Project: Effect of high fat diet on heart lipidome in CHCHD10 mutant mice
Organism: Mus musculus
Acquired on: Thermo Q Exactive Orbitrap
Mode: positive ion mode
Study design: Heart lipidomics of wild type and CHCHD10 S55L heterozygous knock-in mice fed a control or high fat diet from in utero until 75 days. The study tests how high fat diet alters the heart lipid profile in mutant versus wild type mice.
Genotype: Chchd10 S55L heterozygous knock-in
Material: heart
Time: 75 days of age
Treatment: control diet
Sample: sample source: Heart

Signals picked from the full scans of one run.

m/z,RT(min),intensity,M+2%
742.573,19.32,1.1e6,-
775.631,19.32,7.9e5,-
586.520,19.34,1.7e6,-
790.532,19.34,1.1e6,-
884.613,19.34,7.5e5,-
819.608,19.34,7.5e5,-
876.587,19.36,1.7e6,-
372.319,19.36,1.2e6,-
742.538,19.36,3.8e5,-
1178.762,19.38,1.9e6,-
573.488,19.38,1.3e6,-
601.510,19.38,9.0e5,-
339.289,19.38,2.8e5,-
608.525,19.39,4.8e6,15
1161.732,19.39,2.1e6,-
1170.743,19.39,2.1e6,-
767.614,19.39,1.1e6,-
882.674,19.39,9.7e5,-
804.626,19.41,3.2e6,-
793.590,19.41,3.6e5,-
720.554,19.41,3.5e5,-
895.690,19.43,2.9e6,37
795.494,19.43,2.5e6,-
795.510,19.43,1.7e6,-
391.284,19.43,9.8e5,-
850.571,19.43,7.9e5,-
574.492,19.43,3.8e5,-
338.341,19.43,3.6e5,-
613.481,19.43,3.5e5,-
764.558,19.45,2.8e6,-
881.674,19.45,1.0e6,-
662.948,19.45,4.1e5,-
794.629,19.47,3.1e6,-
805.594,19.47,9.5e5,-
776.612,19.47,5.5e5,-
832.521,19.49,2.7e6,22
890.659,19.49,8.3e5,-
706.539,19.49,5.2e5,-
819.562,19.49,3.6e5,-
629.550,19.51,3.9e6,-
874.617,19.51,1.9e6,-
716.594,19.51,6.7e5,-
742.612,19.51,6.4e5,-
531.408,19.53,2.5e6,-
524.577,19.53,1.7e6,-
876.646,19.53,1.7e6,-
871.687,19.53,8.0e5,-
686.556,19.53,7.4e5,-
708.556,19.53,5.6e5,-
776.600,19.53,4.6e5,-
639.496,19.55,7.4e5,-
633.579,19.55,6.6e5,-
849.270,19.55,6.5e5,-
708.510,19.57,1.2e6,-
685.435,19.57,1.0e6,-
388.341,19.57,7.8e5,-
940.667,19.57,7.5e5,-
918.684,19.59,4.5e6,-
723.509,19.59,3.8e6,-
617.512,19.59,2.5e6,-
960.768,19.59,2.0e6,-
722.529,19.59,1.4e6,-
801.559,19.59,1.4e6,-
1186.763,19.59,1.3e6,-
787.658,19.61,3.6e6,-
607.389,19.61,2.2e6,-
611.540,19.61,1.7e6,-
625.519,19.61,1.2e6,-
490.425,19.64,2.4e6,-
789.499,19.66,3.7e6,-
730.564,19.66,1.8e6,-
473.398,19.68,3.5e6,-
758.604,19.70,1.3e6,-
789.201,19.72,1.5e6,-
844.606,19.76,2.3e6,-
603.535,19.76,9.6e5,-
781.623,19.78,4.9e6,-
800.104,19.78,2.1e6,-
678.545,19.78,1.2e6,-
745.591,19.78,8.0e5,-
827.574,19.80,3.2e6,-
611.184,19.84,8.2e5,-
818.563,19.86,4.8e6,-
625.518,19.86,1.9e6,-
734.604,19.86,1.8e6,-
791.581,19.86,1.4e6,-
842.564,19.86,1.2e6,-
735.572,19.86,1.0e6,-
660.555,19.89,3.4e6,-
916.745,19.89,2.1e6,-
744.589,19.89,1.3e6,-
806.568,19.89,1.1e6,-
868.605,19.89,8.8e5,-
771.635,19.89,7.5e5,-
641.513,19.89,7.2e5,-
313.273,19.89,7.0e5,-
537.395,19.89,6.3e5,-
587.539,19.89,5.5e5,-
783.625,19.89,5.0e5,-
385.273,19.89,2.6e5,-
1074.062,19.91,3.8e6,27
833.651,19.91,2.8e6,-
534.524,19.91,2.8e6,-
750.538,19.91,2.8e6,-
552.534,19.91,2.0e6,-
785.591,19.91,1.8e6,-
846.634,19.91,1.5e6,-
767.578,19.91,1.4e6,-
692.641,19.91,8.0e5,-
803.573,19.91,7.6e5,-
832.582,19.91,5.2e5,-
643.527,19.91,4.8e5,-
1096.044,19.93,1.8e6,23
575.490,19.93,1.8e6,-
282.279,19.93,1.6e6,-
679.469,19.93,8.6e5,-
629.549,19.93,5.1e5,-
520.508,19.93,4.3e5,-
834.541,19.93,4.1e5,-
610.624,19.95,3.2e6,-
852.586,19.95,3.1e6,18
663.495,19.95,1.7e6,26
596.609,19.95,1.4e6,-
775.605,19.95,1.3e6,-
582.595,19.95,9.3e5,-
860.612,19.95,7.1e5,-
921.591,19.95,7.0e5,-
872.685,19.95,5.3e5,-
281.294,19.95,5.3e5,-
546.524,19.95,5.0e5,-
662.561,19.95,3.8e5,-
581.572,19.97,2.1e6,-
689.510,19.97,1.9e6,-
823.603,19.97,1.9e6,-
595.587,19.97,1.5e6,-
876.645,19.97,1.5e6,-
705.485,19.97,8.9e5,45
895.574,19.97,7.3e5,-
553.538,19.97,5.8e5,-
667.528,19.97,5.6e5,-
574.516,19.97,5.2e5,-
775.545,19.97,4.0e5,-
794.685,19.97,3.9e5,-
974.750,19.97,3.9e5,-
858.670,19.97,3.2e5,-
858.600,19.97,3.0e5,-
804.589,19.99,3.6e6,-
802.570,19.99,1.1e6,-
766.536,19.99,1.1e6,-
819.642,19.99,8.7e5,-
798.538,19.99,6.5e5,-
584.561,19.99,6.0e5,-
824.554,19.99,4.3e5,-
724.564,19.99,3.7e5,-
736.583,19.99,3.6e5,-
830.565,20.01,7.0e5,-
438.379,20.01,3.0e5,-
632.634,20.01,3.0e5,-
844.644,20.03,3.2e6,-
561.543,20.03,1.0e6,-
1177.780,20.03,6.2e5,-
600.532,20.03,4.8e5,-
622.540,20.03,2.7e5,-
704.594,20.05,1.0e6,-
816.526,20.05,5.7e5,-
731.608,20.05,5.1e5,-
723.511,20.05,3.9e5,-
526.431,20.05,2.9e5,-
874.667,20.07,4.7e6,14
731.577,20.07,2.1e6,-
1155.802,20.07,1.9e6,42
578.550,20.07,1.7e6,-
560.540,20.07,1.6e6,-
742.536,20.07,1.5e6,-
540.534,20.07,7.4e5,-
711.574,20.07,7.1e5,-
579.534,20.07,7.0e5,-
717.590,20.07,3.7e5,-
806.508,20.07,3.0e5,-
990.744,20.07,3.0e5,-
642.582,20.07,2.9e5,-
599.503,20.09,3.1e6,-
890.662,20.09,1.9e6,-
710.570,20.09,8.3e5,-
792.588,20.09,6.9e5,-
730.610,20.09,5.8e5,-
757.624,20.09,3.9e5,-
848.613,20.09,3.8e5,-
1025.736,20.09,3.6e5,-
637.556,20.09,3.5e5,-
832.656,20.09,3.0e5,-
511.472,20.09,3.0e5,-
794.643,20.09,2.6e5,-
793.614,20.11,1.2e6,-
791.538,20.11,6.7e5,-
736.543,20.11,4.3e5,-
718.573,20.11,3.9e5,-
788.497,20.11,3.8e5,-
769.623,20.11,3.4e5,-
564.534,20.11,3.2e5,-
1163.750,20.13,1.3e6,-
747.502,20.13,8.9e5,-
700.569,20.13,6.3e5,-
1186.734,20.13,4.3e5,-
612.180,20.13,3.2e5,-
784.525,20.14,3.1e6,16
337.273,20.14,2.8e6,-
847.690,20.14,1.5e6,15
1180.775,20.14,1.3e6,31
747.643,20.14,9.8e5,-
1134.786,20.14,6.5e5,-
670.561,20.14,6.4e5,-
830.519,20.14,4.2e5,-
690.542,20.14,2.5e5,-
964.731,20.16,2.6e5,-
932.702,20.18,1.9e6,-
818.564,20.18,1.1e6,-
767.579,20.18,1.0e6,-
878.661,20.18,9.4e5,-
669.543,20.18,5.7e5,-
807.572,20.18,5.6e5,-
782.650,20.18,4.4e5,-
836.544,20.18,3.5e5,-
383.331,20.18,2.8e5,-
687.575,20.20,3.3e6,-
716.558,20.20,8.6e5,-
954.686,20.20,6.2e5,-
707.500,20.20,5.0e5,-
886.627,20.20,3.6e5,-
733.592,20.20,2.8e5,-
701.572,20.22,3.0e5,-
824.612,20.24,4.4e6,-
863.633,20.24,1.8e6,-
523.472,20.24,1.1e6,-
872.717,20.24,1.0e6,-
783.633,20.24,5.9e5,-
1185.730,20.24,5.6e5,-
551.550,20.24,4.9e5,-
614.554,20.24,4.7e5,-
878.603,20.24,3.1e5,-
639.495,20.26,3.7e6,10
805.678,20.26,3.6e6,11
822.638,20.26,1.9e6,-
655.470,20.26,1.4e6,-
563.464,20.26,1.4e6,-
558.509,20.26,1.4e6,-
1108.772,20.26,6.5e5,-
1130.751,20.26,5.1e5,-
491.429,20.26,2.9e5,-
980.700,20.26,2.5e5,-
665.511,20.28,4.8e6,11
756.634,20.28,4.5e6,13
778.618,20.28,3.3e6,-
681.484,20.28,2.4e6,15
617.513,20.28,1.8e6,8
738.623,20.28,1.3e6,8
285.242,20.28,1.2e6,-
958.717,20.28,5.8e5,-
888.644,20.28,5.2e5,-
579.438,20.28,3.2e5,-
737.058,20.28,3.2e5,-
860.684,20.28,2.8e5,-
589.480,20.30,3.7e6,13
549.487,20.30,3.5e6,11
643.529,20.30,2.4e6,-
605.454,20.30,1.5e6,-
794.641,20.30,1.4e6,-
808.666,20.30,7.0e5,-
567.497,20.30,6.4e5,-
603.525,20.30,5.1e5,-
361.273,20.30,5.1e5,-
1188.774,20.30,3.8e5,-
1006.813,20.30,3.3e5,-
474.402,20.30,3.0e5,-
830.605,20.32,4.5e6,20
1171.754,20.32,3.5e6,23
825.685,20.32,3.0e6,14
691.526,20.32,1.0e6,-
625.518,20.32,9.2e5,-
852.587,20.32,5.5e5,-
817.552,20.32,3.9e5,-
563.551,20.32,3.5e5,-
696.576,20.32,2.4e5,-
697.365,20.34,1.8e6,-
688.578,20.34,8.6e5,-
736.586,20.34,5.1e5,23
847.668,20.34,3.6e5,-
663.948,20.34,2.6e5,-
311.258,20.36,1.6e6,-
922.289,20.36,6.5e5,71
631.565,20.36,4.2e5,-
387.289,20.36,2.5e5,-
756.589,20.38,2.4e6,-
363.289,20.38,3.2e5,-
1121.997,20.38,3.1e5,-
582.545,20.38,2.8e5,-
916.678,20.40,2.0e6,25
854.661,20.40,1.3e6,-
882.620,20.40,2.3e5,-
842.543,20.42,6.9e5,-
876.683,20.42,5.7e5,-
893.680,20.42,4.6e5,-
570.528,20.42,3.8e5,-
788.518,20.42,2.4e5,-
511.472,20.42,2.3e5,-
818.542,20.44,6.9e5,-
848.554,20.44,6.2e5,-
782.647,20.44,6.2e5,-
627.534,20.44,6.1e5,-
742.574,20.44,4.4e5,-
881.710,20.44,2.8e5,-
770.603,20.46,1.6e6,-
914.722,20.46,5.4e5,-
889.643,20.46,3.7e5,-
906.627,20.46,3.2e5,-
833.584,20.46,2.6e5,-
872.648,20.46,2.4e5,-
890.663,20.48,2.8e6,-
751.562,20.48,8.9e5,-
850.629,20.48,7.1e5,-
672.555,20.48,6.9e5,-
846.633,20.48,5.8e5,-
912.642,20.48,2.8e5,-
843.547,20.48,2.6e5,-
604.506,20.50,4.8e6,10
610.588,20.50,2.6e6,19
895.574,20.50,3.5e5,-
728.602,20.50,3.2e5,-
833.655,20.50,2.8e5,-
667.670,20.51,2.3e6,11
653.655,20.51,2.3e6,12
1132.093,20.51,2.1e6,37
530.529,20.51,1.7e6,-
624.603,20.51,1.4e6,21
639.637,20.51,7.3e5,-
652.587,20.51,6.7e5,-
264.268,20.51,6.0e5,-
1170.050,20.51,3.1e5,-
282.279,20.51,2.9e5,-
468.389,20.51,2.4e5,-
685.581,20.51,2.4e5,-
593.514,20.53,1.5e6,-
550.628,20.53,1.2e6,-
844.581,20.53,7.5e5,-
553.390,20.53,4.2e5,-
263.237,20.53,3.2e5,-
822.599,20.55,4.0e6,-
700.473,20.55,3.9e5,-
972.734,20.57,2.5e6,27
664.590,20.57,7.3e5,-
726.489,20.57,5.6e5,-
652.671,20.57,4.1e5,-
692.617,20.57,3.5e5,-
954.725,20.57,2.9e5,-
994.715,20.59,2.1e6,26
826.662,20.59,1.9e6,-
618.581,20.59,1.4e6,-
600.571,20.59,1.1e6,-
678.603,20.59,8.8e5,-
744.624,20.59,8.1e5,-
709.498,20.59,4.5e5,-
850.570,20.59,3.5e5,-
962.785,20.59,2.9e5,-
646.524,20.59,2.9e5,-
836.546,20.59,2.5e5,-
1180.091,20.61,3.1e6,37
718.610,20.61,2.4e6,17
828.587,20.61,2.0e6,-
679.671,20.61,1.8e6,-
712.586,20.61,1.6e6,56
1158.109,20.61,9.4e5,40
665.655,20.61,5.7e5,-
783.571,20.61,4.8e5,-
809.617,20.61,2.5e5,-
262.252,20.61,2.5e5,-
624.236,20.63,3.7e6,34
630.522,20.63,3.4e6,17
636.601,20.63,2.1e6,10
693.686,20.63,1.8e6,-
1184.124,20.63,1.4e6,36
820.583,20.63,1.0e6,-
556.545,20.63,9.0e5,-
717.542,20.63,5.9e5,86
684.578,20.63,5.0e5,-
923.607,20.63,4.1e5,-
660.556,20.65,4.1e6,-
968.699,20.65,3.8e6,17
691.526,20.65,1.8e6,13
665.511,20.65,1.3e6,-
372.319,20.65,1.2e6,-
650.619,20.65,1.1e6,-
666.578,20.65,5.5e5,-
928.709,20.65,5.3e5,-
984.674,20.65,4.0e5,-
878.659,20.65,3.8e5,-
707.501,20.67,7.8e5,-
669.543,20.67,3.3e5,-
1023.752,20.67,3.3e5,-
389.345,20.67,2.4e5,-
892.678,20.69,4.0e6,17
